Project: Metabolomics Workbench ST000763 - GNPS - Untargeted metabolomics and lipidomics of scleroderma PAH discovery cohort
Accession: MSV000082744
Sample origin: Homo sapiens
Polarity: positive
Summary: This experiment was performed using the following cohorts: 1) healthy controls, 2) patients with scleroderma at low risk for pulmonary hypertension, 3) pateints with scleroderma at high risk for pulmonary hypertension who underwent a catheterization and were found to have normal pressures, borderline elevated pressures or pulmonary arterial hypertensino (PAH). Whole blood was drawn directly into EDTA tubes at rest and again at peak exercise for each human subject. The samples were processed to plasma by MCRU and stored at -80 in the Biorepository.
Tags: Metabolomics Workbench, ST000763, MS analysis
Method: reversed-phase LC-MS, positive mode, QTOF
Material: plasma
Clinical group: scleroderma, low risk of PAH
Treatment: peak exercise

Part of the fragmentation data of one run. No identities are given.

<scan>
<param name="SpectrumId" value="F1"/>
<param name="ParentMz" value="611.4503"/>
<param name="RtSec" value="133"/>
<mz_values>184.0742 279.2310 280.2358 295.1947 355.2192 404.3612 524.3726 540.4495 551.4333 553.2406 558.4565 576.4692 593.3991 594.4797</mz_values>
<intensity_values>2 3 3 100 4 2 7 2 99 2 7 18 2 14</intensity_values>
</scan>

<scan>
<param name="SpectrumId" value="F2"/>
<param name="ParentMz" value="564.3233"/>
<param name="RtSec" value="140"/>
<mz_values>100.1134 104.1071 216.1725 220.1261 223.1471 225.0656 235.1473 237.1644 251.1441 313.1373 331.1458 433.3274 465.2193 505.2487 529.4298 547.3198 547.4410 564.3269</mz_values>
<intensity_values>4 1 1 5 4 2 32 7 2 3 45 1 9 3 4 1 1 100</intensity_values>
</scan>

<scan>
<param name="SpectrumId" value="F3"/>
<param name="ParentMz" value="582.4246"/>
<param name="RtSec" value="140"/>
<mz_values>184.0737 506.3597 524.3710 582.4237</mz_values>
<intensity_values>10 7 100 15</intensity_values>
</scan>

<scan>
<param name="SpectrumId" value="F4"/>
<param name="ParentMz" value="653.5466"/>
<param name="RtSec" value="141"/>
<mz_values>59.0627 123.0914 184.0715 186.0793 524.3688 525.3671 554.3848 636.3037 636.3758 653.5458</mz_values>
<intensity_values>10 1 1 1 1 1 1 2 1 100</intensity_values>
</scan>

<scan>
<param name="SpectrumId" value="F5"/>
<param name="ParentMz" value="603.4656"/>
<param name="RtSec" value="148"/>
<mz_values>321.2105 434.1568 603.4654</mz_values>
<intensity_values>100 2 100</intensity_values>
</scan>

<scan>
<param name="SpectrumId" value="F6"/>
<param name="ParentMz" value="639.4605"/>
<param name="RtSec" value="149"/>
<mz_values>337.0179 338.0243 339.0273 359.2172 361.2326 394.0912 395.0956 470.1282 471.1227 526.1832 527.1826 582.2493 583.2493 622.3126 639.4543</mz_values>
<intensity_values>1 2 1 4 2 2 2 1 2 4 8 10 39 10 100</intensity_values>
</scan>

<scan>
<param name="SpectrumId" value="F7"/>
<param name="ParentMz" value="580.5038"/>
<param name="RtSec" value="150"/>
<mz_values>100.1137 101.1183 107.0809 147.1151 243.2171 369.3546 439.3400 459.2099 481.3062 520.2729 545.4350 562.4879 580.4990</mz_values>
<intensity_values>5 2 2 3 4 100 6 17 4 35 3 26 68</intensity_values>
</scan>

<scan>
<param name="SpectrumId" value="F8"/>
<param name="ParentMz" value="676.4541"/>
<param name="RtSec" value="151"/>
<mz_values>100.1126 184.0733 393.0952 435.1641 525.1797 557.1711 559.4606 577.3030 577.4905 581.2421 616.1766 616.4427 637.3053 638.3201 640.4690 659.2974 676.4513</mz_values>
<intensity_values>2 19 1 1 2 1 1 1 1 4 13 2 2 1 1 1 100</intensity_values>
</scan>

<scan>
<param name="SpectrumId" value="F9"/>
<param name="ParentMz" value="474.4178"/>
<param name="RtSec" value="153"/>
<mz_values>83.0891 100.1133 125.0965 143.1093 223.0453 293.2321 294.2360 354.2518 354.2814 354.2970 414.3211 415.2239 457.4114</mz_values>
<intensity_values>7 100 8 4 8 48 25 7 14 7 23 4 24</intensity_values>
</scan>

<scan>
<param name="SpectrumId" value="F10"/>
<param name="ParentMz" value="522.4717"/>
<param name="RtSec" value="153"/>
<mz_values>86.0970 88.0694 88.0766 88.1126 100.1172 104.1105 184.0754 281.0439 339.2951 448.2989 487.4375 504.3208 504.4136 505.2277 505.2411 505.4113 505.4482 522.4750</mz_values>
<intensity_values>1 1 1 27 3 4 11 2 2 1 2 2 2 2 1 8 1 100</intensity_values>
</scan>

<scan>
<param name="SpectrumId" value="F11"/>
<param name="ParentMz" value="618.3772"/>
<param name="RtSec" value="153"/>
<mz_values>88.0774 88.1137 119.0860 133.0642 263.1273 307.1184 337.2376 339.2535 340.2545 397.2002 411.1774 531.2750</mz_values>
<intensity_values>9 56 22 6 8 5 2 3 3 11 8 100</intensity_values>
</scan>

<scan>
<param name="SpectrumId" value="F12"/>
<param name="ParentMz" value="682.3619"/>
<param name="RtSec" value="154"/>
<mz_values>393.0860 525.1801 581.2442 637.3044 682.3637</mz_values>
<intensity_values>1 3 11 23 100</intensity_values>
</scan>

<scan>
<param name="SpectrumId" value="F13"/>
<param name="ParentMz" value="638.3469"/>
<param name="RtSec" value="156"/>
<mz_values>337.0231 338.0259 393.0844 394.0884 469.1164 470.1185 525.1785 526.1830 581.2415 582.2443 621.3064</mz_values>
<intensity_values>6 3 6 5 3 4 9 25 15 100 9</intensity_values>
</scan>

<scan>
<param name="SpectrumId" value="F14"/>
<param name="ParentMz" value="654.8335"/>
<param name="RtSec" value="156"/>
<mz_values>337.0248 393.0862 469.1157 525.1807 526.1843 581.2422 582.2468 637.3041 638.3084 654.8335</mz_values>
<intensity_values>5 5 3 16 6 52 29 100 93 3</intensity_values>
</scan>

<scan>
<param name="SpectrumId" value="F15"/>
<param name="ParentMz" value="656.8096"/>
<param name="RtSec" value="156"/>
<mz_values>337.0208 393.0879 525.1802 526.1843 527.1865 581.2414 582.2471 583.2501 584.2521 637.3054 638.3096 639.3110 640.3151 648.2954 654.3340 656.8085</mz_values>
<intensity_values>2 3 8 4 8 34 10 38 7 93 9 100 32 3 14 29</intensity_values>
</scan>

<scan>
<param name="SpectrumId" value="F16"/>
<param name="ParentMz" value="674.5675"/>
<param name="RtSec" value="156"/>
<mz_values>83.0869 100.1128 144.1021 161.1305 184.0695 267.1278 279.2341 309.1385 323.1964 433.1782 471.2384 527.3163 545.3103 557.4474 575.3295 575.4667 601.3762 614.4165 637.3080 654.3085 657.4561 674.5714</mz_values>
<intensity_values>1 17 1 1 1 2 5 1 2 2 2 1 4 2 3 1 3 4 1 2 2 100</intensity_values>
</scan>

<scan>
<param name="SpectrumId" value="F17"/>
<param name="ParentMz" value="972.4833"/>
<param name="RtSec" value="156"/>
<mz_values>581.2417 637.3049 638.3110 654.3322 655.3362 972.4816</mz_values>
<intensity_values>15 100 9 32 3 24</intensity_values>
</scan>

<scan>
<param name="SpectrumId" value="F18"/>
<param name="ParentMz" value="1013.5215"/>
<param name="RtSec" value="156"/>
<mz_values>100.1129 581.2405 637.3048 638.3083 654.3294 655.3337 736.4109 737.4130 974.9213 1013.5215</mz_values>
<intensity_values>3 13 98 8 27 2 100 9 3 36</intensity_values>
</scan>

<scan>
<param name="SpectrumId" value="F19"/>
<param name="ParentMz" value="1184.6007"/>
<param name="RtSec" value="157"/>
<mz_values>119.0861 397.2010 411.1804 531.2728 548.2999 637.3053 654.3303 1184.5964</mz_values>
<intensity_values>3 6 3 100 12 7 2 44</intensity_values>
</scan>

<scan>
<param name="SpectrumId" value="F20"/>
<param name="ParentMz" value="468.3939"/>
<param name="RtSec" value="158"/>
<mz_values>95.0894 133.0850 133.0992 135.1183 169.1227 189.1633 219.1662 263.2383 273.2560 281.2343 283.1759 293.2393 303.2299 317.2349 387.3473 391.3573 397.3497 405.3726 415.3571 433.3686 451.3676 468.3940</mz_values>
<intensity_values>5 6 10 6 4 4 5 13 4 4 48 4 7 4 5 7 12 82 81 100 43 94</intensity_values>
</scan>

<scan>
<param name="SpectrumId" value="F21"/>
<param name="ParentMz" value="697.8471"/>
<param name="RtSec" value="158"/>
<mz_values>100.1126 525.1796 526.1815 581.2409 582.2420 637.3055 638.3087 659.2867 660.2867 697.8502</mz_values>
<intensity_values>4 7 4 30 21 90 100 51 5 8</intensity_values>
</scan>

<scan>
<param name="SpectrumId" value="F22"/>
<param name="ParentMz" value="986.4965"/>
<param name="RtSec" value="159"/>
<mz_values>525.1744 581.2426 637.3022 638.3113 654.3347 659.2879 660.2911 682.3613 683.3692 986.4943</mz_values>
<intensity_values>2 13 100 6 18 6 4 95 7 45</intensity_values>
</scan>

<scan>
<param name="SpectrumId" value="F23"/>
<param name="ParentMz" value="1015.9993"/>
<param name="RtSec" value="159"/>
<mz_values>100.1120 637.3022 638.3004 639.3027 659.2830 660.2874 736.4086 737.4138 738.4140 739.4214 1015.9971</mz_values>
<intensity_values>4 4 6 3 99 8 100 12 3 3 88</intensity_values>
</scan>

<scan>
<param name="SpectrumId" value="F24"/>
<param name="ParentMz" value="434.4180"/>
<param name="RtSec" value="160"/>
<mz_values>88.0758 88.1138 100.1149 351.1853 351.2064 392.2385 399.2790 399.3280 416.2976 416.3530 417.2187 434.4206</mz_values>
<intensity_values>9 100 10 4 7 3 4 7 3 4 18 78</intensity_values>
</scan>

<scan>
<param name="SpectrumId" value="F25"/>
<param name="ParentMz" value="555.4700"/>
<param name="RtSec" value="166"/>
<mz_values>59.0630 100.1127 101.1169 133.0892 306.1983 327.2028 328.2139 420.1878 421.1973 435.3180 537.4254 538.4344 553.4904 553.6813 555.4734</mz_values>
<intensity_values>14 3 1 1 1 1 1 1 2 1 2 1 1 1 100</intensity_values>
</scan>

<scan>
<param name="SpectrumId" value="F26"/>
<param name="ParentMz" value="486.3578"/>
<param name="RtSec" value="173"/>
<mz_values>59.0652 88.0727 88.1127 100.1138 101.1171 102.1253 133.0970 260.0212 299.1629 299.1831 360.9372 377.2968 399.2458 399.2641 469.3814 486.3609</mz_values>
<intensity_values>3 3 34 12 7 3 1 3 2 6 3 2 2 3 2 100</intensity_values>
</scan>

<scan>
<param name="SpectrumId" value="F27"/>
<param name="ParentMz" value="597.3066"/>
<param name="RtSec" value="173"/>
<mz_values>59.0630 137.0595 185.1149 245.2238 263.2365 279.2322 281.2469 299.2581 317.2685 403.3581 404.3596 455.1377 469.3540 526.4711 537.2949 543.4931 561.4818 561.5075 562.4945 579.4966 580.5087 597.3093</mz_values>
<intensity_values>7 2 1 4 4 2 17 6 9 3 5 5 2 1 2 3 6 2 9 16 4 100</intensity_values>
</scan>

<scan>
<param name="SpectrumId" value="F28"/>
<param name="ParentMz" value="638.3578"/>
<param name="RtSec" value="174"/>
<mz_values>83.0872 100.1129 159.0802 175.0152 231.0781 483.1934 509.1839 539.2562 582.2448 621.3144 638.3610</mz_values>
<intensity_values>1 11 2 1 1 2 1 14 1 1 100</intensity_values>
</scan>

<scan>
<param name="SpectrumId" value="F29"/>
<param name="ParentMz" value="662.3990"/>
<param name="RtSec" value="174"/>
<mz_values>88.0784 88.1144 118.1175 132.1141 132.1360 184.0757 520.2180 520.2604 563.4015 575.2927 577.3630 602.2277 626.5032 645.3306 662.3946</mz_values>
<intensity_values>4 15 1 4 3 3 3 6 1 2 1 1 2 1 100</intensity_values>
</scan>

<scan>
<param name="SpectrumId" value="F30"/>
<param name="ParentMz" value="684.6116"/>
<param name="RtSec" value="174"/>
<mz_values>88.0765 88.1145 146.1603 184.0769 281.2496 299.2637 317.2638 563.4015 594.4762 621.4281 621.4570 625.3379 643.3011 667.4034</mz_values>
<intensity_values>73 100 4 6 22 4 22 8 9 12 9 9 12 6</intensity_values>
</scan>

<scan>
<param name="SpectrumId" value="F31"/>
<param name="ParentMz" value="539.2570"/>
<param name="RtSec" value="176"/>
<mz_values>107.0491 117.0692 131.0480 131.0844 144.0589 145.0632 159.0802 175.0137 231.0765 253.1182 357.0619 373.1060 375.2144 468.3898 479.1977 483.1931 486.4038 504.4117 521.3508 521.4173 522.4179 539.2521</mz_values>
<intensity_values>2 1 1 2 2 1 24 5 7 2 1 2 2 2 1 13 1 3 2 3 13 100</intensity_values>
</scan>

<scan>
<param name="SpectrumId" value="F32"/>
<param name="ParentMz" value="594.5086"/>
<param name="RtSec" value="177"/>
<mz_values>100.1120 279.2302 391.3535 405.3702 435.3434 447.3448 449.3632 463.3719 477.3959 523.4469 541.4562 559.4680 576.4614 577.4807 594.5042</mz_values>
<intensity_values>2 8 6 4 2 2 3 3 3 10 21 100 3 52 37</intensity_values>
</scan>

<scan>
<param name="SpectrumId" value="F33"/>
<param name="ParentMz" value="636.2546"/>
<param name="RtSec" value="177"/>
<mz_values>55.0575 59.0622 83.0887 100.1132 184.0737 355.2195 356.2148 356.2305 371.1029 373.2321 463.0135 481.1439 481.1668 525.0095 537.2180 537.4219 541.0541 554.2595 595.1612 636.2537</mz_values>
<intensity_values>1 1 1 25 2 5 2 1 1 1 2 1 1 3 1 1 2 7 1 100</intensity_values>
</scan>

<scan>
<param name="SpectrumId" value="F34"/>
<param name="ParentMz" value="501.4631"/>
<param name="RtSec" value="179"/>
<mz_values>59.0634 88.1142 101.1161 102.1260 111.0957 123.1173 137.1309 147.1159 159.1140 161.1293 233.2246 271.2505 273.2533 323.2259 369.3524 381.2347 445.1948 466.3922 483.3693 484.3412 501.4587</mz_values>
<intensity_values>35 2 2 2 4 2 1 5 2 3 3 2 2 7 67 6 8 2 5 6 100</intensity_values>
</scan>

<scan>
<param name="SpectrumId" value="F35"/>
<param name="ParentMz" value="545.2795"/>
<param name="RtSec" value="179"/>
<mz_values>165.0308 183.0410 229.0014 379.1044 435.1684 545.2781</mz_values>
<intensity_values>4 14 33 11 100 42</intensity_values>
</scan>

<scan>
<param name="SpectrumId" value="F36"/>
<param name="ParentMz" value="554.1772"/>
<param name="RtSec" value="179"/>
<mz_values>207.0308 223.0632 266.9985 281.0484 297.0817 341.0159 355.0691 371.1012 420.1886 519.1392 537.1492 554.1717</mz_values>
<intensity_values>8 24 20 21 6 3 62 100 3 5 10 26</intensity_values>
</scan>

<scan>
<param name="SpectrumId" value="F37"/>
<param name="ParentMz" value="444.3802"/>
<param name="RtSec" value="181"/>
<mz_values>59.0633 88.0780 88.1133 100.1124 111.0887 133.0897 167.1464 253.2189 278.2695 323.2259 324.2326 363.3738 381.3712 395.3079 399.2540 408.3875 409.3106 409.3719 426.4171 427.3061 427.3851 444.3770</mz_values>
<intensity_values>31 2 2 8 2 4 2 2 3 3 10 3 8 3 9 6 2 21 3 8 3 100</intensity_values>
</scan>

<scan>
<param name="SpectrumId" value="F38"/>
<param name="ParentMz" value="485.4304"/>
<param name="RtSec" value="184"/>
<mz_values>55.0556 59.0618 83.0875 88.1099 100.1121 103.0878 123.1187 323.2289 324.2314 327.2308 370.3563 383.2434 468.2129 485.4272</mz_values>
<intensity_values>1 2 3 2 41 1 1 6 8 3 2 2 4 100</intensity_values>
</scan>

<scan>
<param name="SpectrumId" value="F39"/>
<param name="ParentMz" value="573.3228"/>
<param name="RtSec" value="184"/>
<mz_values>59.0625 83.0484 100.1113 119.0854 121.1036 133.0596 133.1005 161.1313 171.1221 263.1270 278.2215 411.1628 453.1890 459.3376 513.2408 513.3224 527.4435 537.4449 538.4286 555.4453 556.4393 573.3245</mz_values>
<intensity_values>3 1 2 10 2 3 18 34 2 4 12 14 5 6 2 8 9 3 5 4 29 100</intensity_values>
</scan>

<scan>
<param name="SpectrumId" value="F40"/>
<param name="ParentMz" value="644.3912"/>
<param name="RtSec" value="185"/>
<mz_values>100.1135 119.0842 133.0694 133.0823 133.0953 177.1132 229.0025 299.2530 317.2714 353.2178 415.2540 435.1748 459.2810 531.2688 545.2127 545.2684 545.2939 581.5100 599.5071 619.4985 626.4295 627.4738</mz_values>
<intensity_values>29 18 13 19 11 7 11 7 7 8 21 61 100 32 10 20 99 14 10 14 11 25</intensity_values>
</scan>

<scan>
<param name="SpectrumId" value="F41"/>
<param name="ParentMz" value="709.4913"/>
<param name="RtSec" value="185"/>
<mz_values>100.1116 184.0737 365.1224 365.1380 365.3253 397.3139 440.2428 608.5024 649.4772 665.4583 673.4233 692.4972 709.4875</mz_values>
<intensity_values>7 5 2 1 4 2 2 3 4 6 8 1 100</intensity_values>
</scan>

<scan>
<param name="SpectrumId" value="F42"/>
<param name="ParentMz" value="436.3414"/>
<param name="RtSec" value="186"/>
<mz_values>100.1138 113.1317 127.0910 149.0235 167.0281 167.0408 261.1502 279.1505 279.1642 337.1791 365.3215 367.2805 376.2788 383.3078 383.3422 391.2824 391.3022 401.3351 419.2478 419.3090 419.3557 436.3356</mz_values>
<intensity_values>12 6 4 48 4 4 9 8 5 6 9 11 5 4 14 36 8 25 4 18 24 100</intensity_values>
</scan>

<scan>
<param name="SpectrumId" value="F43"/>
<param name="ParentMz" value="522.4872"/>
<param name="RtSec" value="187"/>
<mz_values>100.1125 104.1089 133.0997 184.0721 237.1815 251.1988 349.3037 353.2744 381.3425 403.3506 407.3234 421.1779 423.2236 423.3531 462.2621 469.4030 486.3139 487.4127 504.3446 504.4178 505.4244 522.4868</mz_values>
<intensity_values>13 4 3 16 3 4 8 3 6 3 3 8 4 4 3 35 4 36 11 5 100 14</intensity_values>
</scan>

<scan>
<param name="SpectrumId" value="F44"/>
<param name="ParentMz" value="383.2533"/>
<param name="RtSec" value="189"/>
<mz_values>323.2262 383.2544</mz_values>
<intensity_values>100 55</intensity_values>
</scan>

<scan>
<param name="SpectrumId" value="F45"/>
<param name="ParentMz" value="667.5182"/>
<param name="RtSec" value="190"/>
<mz_values>309.2101 323.2251 365.2402 383.2483 607.4942 667.5162</mz_values>
<intensity_values>16 22 1 4 24 100</intensity_values>
</scan>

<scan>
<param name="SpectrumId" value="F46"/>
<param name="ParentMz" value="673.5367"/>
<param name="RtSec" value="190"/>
<mz_values>329.2433 367.2816 389.2655 613.4993 673.5345</mz_values>
<intensity_values>100 17 5 4 62</intensity_values>
</scan>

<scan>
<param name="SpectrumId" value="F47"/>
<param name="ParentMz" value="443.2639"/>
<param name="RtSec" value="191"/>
<mz_values>309.2091 323.2259 341.2378 383.2451</mz_values>
<intensity_values>27 100 2 18</intensity_values>
</scan>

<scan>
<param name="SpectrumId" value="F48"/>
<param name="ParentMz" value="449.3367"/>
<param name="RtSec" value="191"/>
<mz_values>59.0636 104.9931 221.0473 289.1811 315.2278 350.2104 350.3421 367.2814 389.2609 414.3470 432.3413 449.3405</mz_values>
<intensity_values>37 6 2 2 7 3 5 96 25 4 4 100</intensity_values>
</scan>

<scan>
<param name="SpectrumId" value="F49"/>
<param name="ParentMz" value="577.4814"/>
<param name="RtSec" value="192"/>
<mz_values>263.2330 277.2186 279.2320 293.2511 297.2480 307.2631 311.2528 391.3589 405.3725 413.3372 419.3867 427.3588 449.3634 449.3780 463.3848 477.3988 517.3643 523.4468 541.4647 559.4692 575.6403 577.4775</mz_values>
<intensity_values>1 2 3 2 1 2 1 2 10 1 6 1 3 1 3 2 2 4 9 47 1 100</intensity_values>
</scan>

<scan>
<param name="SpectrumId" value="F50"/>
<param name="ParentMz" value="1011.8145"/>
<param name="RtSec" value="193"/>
<mz_values>309.2079 383.2424 401.2502 635.4921 653.5081 667.5162 727.5385 951.7244 1011.8096</mz_values>
<intensity_values>3 2 2 3 2 88 12 5 100</intensity_values>
</scan>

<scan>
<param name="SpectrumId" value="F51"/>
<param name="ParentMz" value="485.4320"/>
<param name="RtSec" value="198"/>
<mz_values>59.0653 83.0892 100.1129 172.9810 305.2356 323.2216 323.2300 324.2277 326.2882 365.2210 384.2555 407.3810 425.2439 425.2772 444.2564 450.3083 450.3757 450.3983 450.4296 468.3861 485.4342</mz_values>
<intensity_values>2 2 46 1 1 4 1 8 2 2 2 1 2 1 11 1 1 2 1 1 100</intensity_values>
</scan>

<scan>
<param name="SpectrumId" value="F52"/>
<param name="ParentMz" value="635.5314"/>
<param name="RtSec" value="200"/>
<mz_values>59.0632 100.1108 184.0756 337.1848 337.2088 353.1942 355.2158 480.3206 536.2913 548.3306 562.4048 572.3759 573.4041 573.4826 575.3651 575.4099 577.4785 599.4069 599.4615 617.4721 618.4600 635.5355</mz_values>
<intensity_values>12 1 1 1 1 1 21 1 1 1 1 1 3 1 1 2 1 2 3 1 1 100</intensity_values>
</scan>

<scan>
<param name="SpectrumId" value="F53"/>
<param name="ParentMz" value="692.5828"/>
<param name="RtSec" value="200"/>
<mz_values>100.1137 184.0743 277.2137 279.2337 295.2280 302.1482 363.1727 414.2686 417.3683 438.9044 563.2537 575.4728 591.4330 593.3619 593.4749 619.3238 629.4455 630.8768 632.4225 632.4976 656.8148 692.5822</mz_values>
<intensity_values>14 8 2 3 3 2 2 2 2 2 5 9 2 6 17 2 6 2 15 3 2 100</intensity_values>
</scan>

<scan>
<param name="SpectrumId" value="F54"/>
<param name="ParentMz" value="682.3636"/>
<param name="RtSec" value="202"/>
<mz_values>59.0631 353.1872 525.2164 531.2747 581.2792 637.3425 665.3425 680.2494 682.3708</mz_values>
<intensity_values>3 3 1 1 5 36 4 1 100</intensity_values>
</scan>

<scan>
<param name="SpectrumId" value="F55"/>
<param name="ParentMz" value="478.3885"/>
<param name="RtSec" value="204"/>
<mz_values>88.0768 88.1136 478.3861</mz_values>
<intensity_values>16 100 75</intensity_values>
</scan>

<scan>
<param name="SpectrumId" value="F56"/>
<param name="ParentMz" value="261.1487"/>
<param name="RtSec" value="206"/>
<mz_values>82.9997 88.0779 88.1131 98.9756 99.9794 100.0204 100.1108 140.0005 140.0120 141.0009 141.0078 141.0353 158.9948 159.0325 160.0366 160.0555 172.9834 201.0640 219.1166 220.1007 244.1287 244.1420</mz_values>
<intensity_values>8 10 12 100 31 2 6 15 5 5 15 21 5 16 40 11 3 12 10 6 24 7</intensity_values>
</scan>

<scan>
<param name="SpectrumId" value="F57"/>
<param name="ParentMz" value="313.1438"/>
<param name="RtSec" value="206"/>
<mz_values>88.1137 91.0554 100.1154 102.1286 149.0233 170.1125 197.1338 198.0891 205.0854 212.1047 212.1483 214.1433 214.1556 226.1601 254.1487 255.1329 271.9356 313.1472</mz_values>
<intensity_values>5 70 4 2 100 3 3 2 31 2 5 2 5 6 2 2 7 56</intensity_values>
</scan>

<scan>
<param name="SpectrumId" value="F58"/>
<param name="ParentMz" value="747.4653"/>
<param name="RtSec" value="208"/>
<mz_values>163.1089 177.0943 184.0719 276.0992 294.1036 382.1389 400.1446 438.1974 488.1861 506.1925 544.2489 548.3098 562.2634 600.3087 618.3177 674.3796 685.4329 730.4486 747.4693</mz_values>
<intensity_values>4 7 3 11 4 5 2 5 3 42 2 3 30 7 100 41 5 24 63</intensity_values>
</scan>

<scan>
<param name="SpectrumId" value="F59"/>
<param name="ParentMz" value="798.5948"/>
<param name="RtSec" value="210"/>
<mz_values>113.1330 149.0225 167.0334 261.1467 279.1620 391.2835 408.3144</mz_values>
<intensity_values>2 22 6 4 8 100 3</intensity_values>
</scan>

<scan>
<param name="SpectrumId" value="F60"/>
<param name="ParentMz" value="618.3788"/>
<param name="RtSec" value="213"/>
<mz_values>88.0776 88.1136 100.1139 119.0880 133.0649 228.2733 263.2367 307.1149 317.2654 397.1941 397.2139 413.2629 441.3326 469.3411 531.2766 556.4405 573.3071 577.2072 583.4280 601.4987 601.5309 618.3759</mz_values>
<intensity_values>3 15 1 2 1 1 1 1 1 1 1 1 1 1 9 1 1 2 1 1 1 100</intensity_values>
</scan>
